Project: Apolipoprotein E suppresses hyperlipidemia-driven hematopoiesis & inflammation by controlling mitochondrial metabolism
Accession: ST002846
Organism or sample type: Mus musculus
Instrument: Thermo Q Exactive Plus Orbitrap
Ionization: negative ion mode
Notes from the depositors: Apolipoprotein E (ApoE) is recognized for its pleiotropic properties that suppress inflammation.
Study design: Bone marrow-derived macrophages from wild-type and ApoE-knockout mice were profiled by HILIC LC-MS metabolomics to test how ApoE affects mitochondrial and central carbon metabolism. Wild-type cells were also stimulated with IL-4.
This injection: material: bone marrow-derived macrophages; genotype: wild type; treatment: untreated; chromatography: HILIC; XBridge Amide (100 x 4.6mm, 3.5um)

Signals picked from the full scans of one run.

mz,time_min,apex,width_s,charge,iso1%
400.0723,10.67,1.3e5,15,-,-
306.1321,10.70,4.6e5,98,-,-
387.2343,10.70,2.8e5,99,-,-
304.8347,10.72,3.1e5,34,-,-
141.0415,10.72,2.9e5,26,-,-
127.9966,10.75,7.0e5,65,-,-
686.0231,10.75,4.1e5,33,-,-
839.0543,10.75,3.3e5,23,-,-
386.7572,10.75,2.4e5,37,-,-
466.9358,10.75,2.0e5,68,-,-
142.3714,10.75,1.6e5,51,-,-
82.0034,10.78,5.7e5,11,-,-
304.4663,10.78,5.6e5,18,-,-
69.0095,10.78,3.2e5,99,-,-
788.0765,10.78,2.9e5,13,-,-
826.5242,10.78,2.6e5,28,-,-
467.9689,10.78,2.0e5,28,-,-
198.0753,10.78,1.9e5,42,-,-
158.9395,10.78,1.8e5,16,-,-
120.0205,10.78,1.6e5,29,-,-
223.0566,10.78,1.6e5,16,-,-
71.0140,10.78,1.1e5,15,-,-
378.0557,10.80,1.1e6,15,-,-
460.0585,10.80,1.0e6,16,-,-
223.7121,10.80,4.9e5,46,-,-
144.0247,10.80,3.4e5,158,-,-
304.8824,10.80,3.3e5,101,-,-
387.3034,10.80,2.5e5,37,-,-
197.0490,10.80,2.4e5,29,-,-
70.4515,10.80,1.1e5,28,-,-
140.9973,10.83,1.3e6,23,-,-
542.0614,10.83,7.4e5,16,-,-
624.0671,10.83,6.7e5,16,-,-
715.5447,10.83,6.0e5,46,-,-
706.0718,10.83,4.9e5,15,-,-
662.0152,10.83,3.6e5,21,-,-
645.0189,10.83,3.4e5,26,-,-
305.2131,10.83,3.4e5,42,-,-
222.9802,10.83,2.5e5,16,-,-
867.5284,10.83,2.1e5,28,-,-
142.1965,10.83,1.9e5,39,-,-
134.0477,10.83,1.8e5,37,-,-
552.3798,10.83,1.7e5,11,-,-
141.6707,10.83,1.6e5,26,-,-
548.3642,10.83,1.4e5,16,-,-
222.3319,10.86,5.6e5,60,-,-
306.1255,10.86,3.9e5,18,-,-
157.1235,10.86,2.8e5,13,-,-
388.6033,10.86,2.2e5,10,-,-
786.0246,10.86,2.0e5,18,-,-
727.5255,10.86,1.8e5,11,-,-
387.0007,10.89,9.1e5,83,-,-
174.0411,10.89,4.5e5,8,-,-
223.7087,10.89,3.7e5,20,-,-
809.0281,10.89,3.4e5,31,-,-
140.8984,10.89,3.3e5,28,-,-
141.1382,10.89,2.8e5,10,-,-
305.0864,10.89,1.8e5,28,-,-
674.0424,10.91,1.0e6,42,-,-
797.5495,10.91,9.2e5,47,-,-
345.0164,10.91,5.9e5,47,-,-
799.0533,10.91,5.7e5,29,-,-
305.1691,10.91,4.1e5,73,-,-
141.7997,10.91,3.8e5,24,-,-
739.0044,10.91,3.4e5,28,-,-
304.8308,10.91,3.2e5,42,-,-
140.9804,10.91,3.2e5,39,-,-
226.0281,10.91,3.0e5,21,-,-
897.5045,10.91,2.8e5,156,-,-
116.0354,10.91,2.6e5,11,-,-
881.0575,10.91,2.5e5,39,-,-
386.7521,10.91,2.4e5,41,-,-
691.1914,10.91,2.0e5,42,-,-
88.5639,10.91,1.9e5,24,-,-
469.0579,10.94,4.3e5,51,-,-
223.1110,10.94,4.1e5,85,-,-
140.2411,10.94,3.6e5,29,-,-
821.0087,10.94,2.6e5,39,-,-
650.0160,10.94,2.4e5,33,-,-
470.0882,10.94,2.4e5,44,-,-
619.0235,10.94,2.3e5,26,-,-
386.9869,10.94,1.9e5,11,-,-
387.0472,10.97,7.9e5,31,-,-
82.0035,10.97,6.1e5,10,-,-
223.7119,10.97,5.1e5,31,-,-
744.5203,10.97,2.7e5,42,-,-
222.6767,10.97,2.6e5,28,-,-
131.0907,10.97,2.0e5,23,-,-
284.2677,10.97,1.8e5,13,-,-
223.1386,10.99,3.4e5,42,-,-
141.0417,10.99,2.9e5,33,-,-
509.0224,10.99,2.3e5,55,-,-
410.9883,10.99,1.7e5,23,-,-
467.9821,10.99,1.2e5,11,-,-
472.0380,11.02,4.1e5,46,-,-
554.0423,11.02,3.7e5,38,-,-
389.1187,11.02,2.1e5,36,-,-
471.1453,11.02,1.8e5,33,-,-
810.5531,11.05,6.0e5,8,-,-
427.0194,11.05,4.5e5,29,-,-
